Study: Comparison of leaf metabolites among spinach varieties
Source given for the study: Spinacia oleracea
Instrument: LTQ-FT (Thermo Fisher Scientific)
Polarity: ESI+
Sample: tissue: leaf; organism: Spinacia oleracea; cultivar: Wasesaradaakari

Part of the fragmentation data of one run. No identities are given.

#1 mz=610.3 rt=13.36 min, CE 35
strong (>30%): 397.2 398.2 448.2 449.2 578.3
medium (5-30%): 195.1 196.2 236.2 365.2 366.2 368.2 369.2 436.2 437.1 577.3
weak (<5%): 174.3 192.2 224.3 225.4 237.3 336.2 337.2 348.3 380.2 413.4 434.3 592.2 593.2

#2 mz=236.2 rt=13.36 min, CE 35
strong (>30%): 86.3
medium (5-30%): 87.3
weak (<5%): 166.2

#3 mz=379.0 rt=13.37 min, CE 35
strong (>30%): 310.0 311.0
weak (<5%): 361.2

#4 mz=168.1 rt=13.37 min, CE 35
strong (>30%): 151.2

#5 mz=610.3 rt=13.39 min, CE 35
strong (>30%): 397.2 398.3 448.2 449.3 578.3
medium (5-30%): 195.2 236.2 365.2 366.2 368.2 369.2 436.3 437.3 577.5
weak (<5%): 174.3 175.2 196.2 224.2 237.2 337.2 354.2 380.3 404.0 405.3 435.5 561.2 592.3 593.2

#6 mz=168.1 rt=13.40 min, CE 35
strong (>30%): 151.2

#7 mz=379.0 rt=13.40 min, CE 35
strong (>30%): 310.1 311.0
weak (<5%): 361.2

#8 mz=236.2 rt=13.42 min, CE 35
strong (>30%): 86.3
medium (5-30%): 87.4
weak (<5%): 166.3

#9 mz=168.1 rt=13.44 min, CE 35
strong (>30%): 151.2

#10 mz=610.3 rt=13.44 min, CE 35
strong (>30%): 397.2 398.3 448.1 449.2 578.2
medium (5-30%): 195.2 196.2 236.2 365.2 366.3 368.2 369.2 436.2 437.1 577.4 592.2
weak (<5%): 174.1 224.2 237.3 349.3 367.3 399.3 414.4 434.4 435.4 560.1 561.2 593.2

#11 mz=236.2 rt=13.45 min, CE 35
strong (>30%): 86.3
medium (5-30%): 87.3
weak (<5%): 166.2

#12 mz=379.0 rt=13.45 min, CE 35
strong (>30%): 310.9
medium (5-30%): 310.0
weak (<5%): 361.0

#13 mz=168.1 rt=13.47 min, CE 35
strong (>30%): 151.2

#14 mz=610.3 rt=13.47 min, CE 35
strong (>30%): 397.2 398.2 448.2 449.2
medium (5-30%): 195.1 196.2 236.2 237.2 365.2 366.2 368.1 369.2 436.4 437.3 577.5 578.4
weak (<5%): 174.3 192.2 334.3 337.1 348.1 367.4 434.2 435.5 561.2 591.7 592.3 593.1

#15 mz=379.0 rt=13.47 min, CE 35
strong (>30%): 310.0 311.0
weak (<5%): 360.9

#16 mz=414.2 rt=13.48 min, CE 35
strong (>30%): 199.1 217.1 294.7 345.9 396.1
medium (5-30%): 151.3 166.2 168.1 228.5 249.0 258.8 293.2 299.3 308.3 340.2 347.0 356.4 357.3 360.6 368.0 370.0 378.3 378.9 382.4 391.0 392.9 397.1 404.9

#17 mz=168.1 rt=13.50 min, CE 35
strong (>30%): 151.1

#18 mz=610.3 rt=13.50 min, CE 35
strong (>30%): 397.2 398.2 448.2 449.2
medium (5-30%): 195.2 196.1 236.2 365.2 366.2 368.2 369.2 436.2 437.2 577.3 578.2 592.2
weak (<5%): 174.2 192.2 224.3 237.2 336.2 337.2 354.2 404.1 413.2 434.3 435.4 593.3

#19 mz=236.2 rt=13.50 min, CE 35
strong (>30%): 86.3
medium (5-30%): 87.3
weak (<5%): 166.2

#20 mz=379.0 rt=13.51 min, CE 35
strong (>30%): 310.0 311.0
weak (<5%): 361.1

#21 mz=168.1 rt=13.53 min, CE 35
strong (>30%): 151.2

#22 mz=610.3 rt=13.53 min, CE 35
strong (>30%): 397.2 398.2 448.2 449.3 578.3
medium (5-30%): 195.2 196.2 236.3 365.2 366.2 368.2 369.3 436.2 437.1 577.3
weak (<5%): 174.2 224.3 237.2 337.2 349.2 380.4 381.2 399.2 414.3 435.4 561.3 592.4 593.2

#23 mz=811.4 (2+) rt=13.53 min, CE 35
strong (>30%): 680.4 736.9
medium (5-30%): 666.3 722.8 728.0 737.9 788.5 793.6 1066.6 1164.5 1165.5 1166.6 1222.6
weak (<5%): 308.3 439.2 609.2 671.7 681.6 682.7 723.4 794.5 802.2 994.5 995.4 1065.4 1067.6 1221.7 1223.5

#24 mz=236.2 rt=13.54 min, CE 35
strong (>30%): 86.3
medium (5-30%): 87.2
weak (<5%): 166.2

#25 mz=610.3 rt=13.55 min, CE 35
strong (>30%): 397.2 398.2 448.2 449.3 578.4
medium (5-30%): 195.1 196.2 236.2 365.3 366.3 368.2 369.2 436.4 437.2 577.6
weak (<5%): 174.2 192.2 224.4 237.3 337.1 348.1 349.3 367.2 381.2 413.7 435.3 592.2 593.3

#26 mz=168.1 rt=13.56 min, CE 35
strong (>30%): 151.2

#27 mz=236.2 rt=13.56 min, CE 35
strong (>30%): 86.3
medium (5-30%): 87.3
weak (<5%): 166.2 227.4

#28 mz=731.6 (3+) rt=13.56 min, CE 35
strong (>30%): 799.4 826.4 831.9
medium (5-30%): 666.2 688.9 693.5 709.5 719.7 760.3 793.7 795.6 822.6 823.2 824.5 827.8 828.5 838.5 850.0 888.5 910.7 950.5 965.2 991.0 998.6 1005.5
weak (<5%): 630.7 806.0 819.9

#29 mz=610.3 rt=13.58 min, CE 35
strong (>30%): 397.2 398.2 448.2 449.2 578.4
medium (5-30%): 195.1 196.1 236.2 365.3 366.2 368.4 369.3 437.1 577.8
weak (<5%): 174.3 225.2 237.2 334.3 337.3 349.3 354.2 405.2 413.5 434.2 435.2 436.1 592.2 593.1

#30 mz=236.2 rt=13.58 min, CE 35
strong (>30%): 86.3
medium (5-30%): 87.3
weak (<5%): 166.3

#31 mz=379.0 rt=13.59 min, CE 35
strong (>30%): 310.0 311.0
weak (<5%): 361.1

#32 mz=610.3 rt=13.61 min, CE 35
strong (>30%): 397.2 398.2 448.3 449.3 578.3
medium (5-30%): 195.1 196.3 236.2 365.2 366.2 368.2 369.3 436.3 437.3 577.2
weak (<5%): 174.2 224.2 225.3 237.2 333.2 334.2 337.2 348.2 381.3 405.2 413.3 592.4 593.3

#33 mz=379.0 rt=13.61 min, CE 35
strong (>30%): 310.0 310.9
weak (<5%): 361.0

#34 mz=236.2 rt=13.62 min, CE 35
strong (>30%): 86.3
medium (5-30%): 87.3
weak (<5%): 166.2

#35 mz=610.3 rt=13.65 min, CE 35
strong (>30%): 397.2 398.2 448.2 449.3 578.1
medium (5-30%): 195.1 196.3 236.3 365.2 366.3 368.1 369.3 436.2 437.2
weak (<5%): 174.1 175.2 215.2 237.2 337.2 348.4 367.2 380.1 381.2 405.1 414.4 435.1 592.2 593.2

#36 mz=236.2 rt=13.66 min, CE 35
strong (>30%): 86.3
medium (5-30%): 87.3

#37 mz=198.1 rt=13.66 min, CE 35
strong (>30%): 181.1
weak (<5%): 83.4 95.4 97.4 107.3 121.3

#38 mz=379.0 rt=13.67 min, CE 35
strong (>30%): 310.0 311.0
weak (<5%): 361.0

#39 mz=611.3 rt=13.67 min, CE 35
strong (>30%): 397.2 398.3 399.3 449.3 450.3 579.3
medium (5-30%): 195.1 196.2 365.3 366.2 367.3 368.3 369.3 370.2 437.2 438.2 448.2 578.4 593.2
weak (<5%): 174.2 175.3 197.2 236.2 237.3 338.4 382.2 435.8 562.2

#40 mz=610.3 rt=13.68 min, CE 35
strong (>30%): 397.2 398.2 448.2 449.2 578.3
medium (5-30%): 195.0 196.2 236.2 365.2 366.2 368.2 369.2 436.2 437.2 577.4
weak (<5%): 174.1 192.1 224.2 237.2 337.2 349.3 367.4 381.2 399.2 435.2 561.3 592.2 593.3

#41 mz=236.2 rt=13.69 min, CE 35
strong (>30%): 86.3
medium (5-30%): 87.3
weak (<5%): 166.2

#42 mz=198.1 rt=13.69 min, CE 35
strong (>30%): 181.1
weak (<5%): 83.3

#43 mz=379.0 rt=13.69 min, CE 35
strong (>30%): 310.0 310.9
weak (<5%): 361.0

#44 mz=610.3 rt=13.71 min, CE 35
strong (>30%): 397.2 398.2 448.2 449.2 578.2
medium (5-30%): 195.2 196.2 236.3 365.3 366.3 368.0 369.1 436.2 437.2 577.3
weak (<5%): 174.3 175.3 224.2 237.2 336.5 337.3 349.1 381.3 405.1 414.4 434.1 592.2 593.3

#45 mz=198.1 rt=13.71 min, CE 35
strong (>30%): 181.2
weak (<5%): 83.3 97.3

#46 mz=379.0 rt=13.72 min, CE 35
strong (>30%): 310.1 311.0
weak (<5%): 361.1

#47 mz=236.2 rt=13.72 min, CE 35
strong (>30%): 86.3
medium (5-30%): 87.3
weak (<5%): 166.2

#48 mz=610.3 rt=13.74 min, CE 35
strong (>30%): 397.2 398.2 448.2 449.2 578.3
medium (5-30%): 195.2 196.2 236.1 365.2 366.2 368.1 369.2 436.2 437.2 577.4 592.3
weak (<5%): 174.2 192.1 224.3 237.2 334.0 348.3 354.3 414.3 434.2 435.3 561.3 593.3

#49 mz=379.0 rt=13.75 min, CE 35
strong (>30%): 311.0
medium (5-30%): 310.0

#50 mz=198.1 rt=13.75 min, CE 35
strong (>30%): 181.2
weak (<5%): 83.3 97.3

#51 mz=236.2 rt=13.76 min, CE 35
strong (>30%): 86.3
medium (5-30%): 87.3
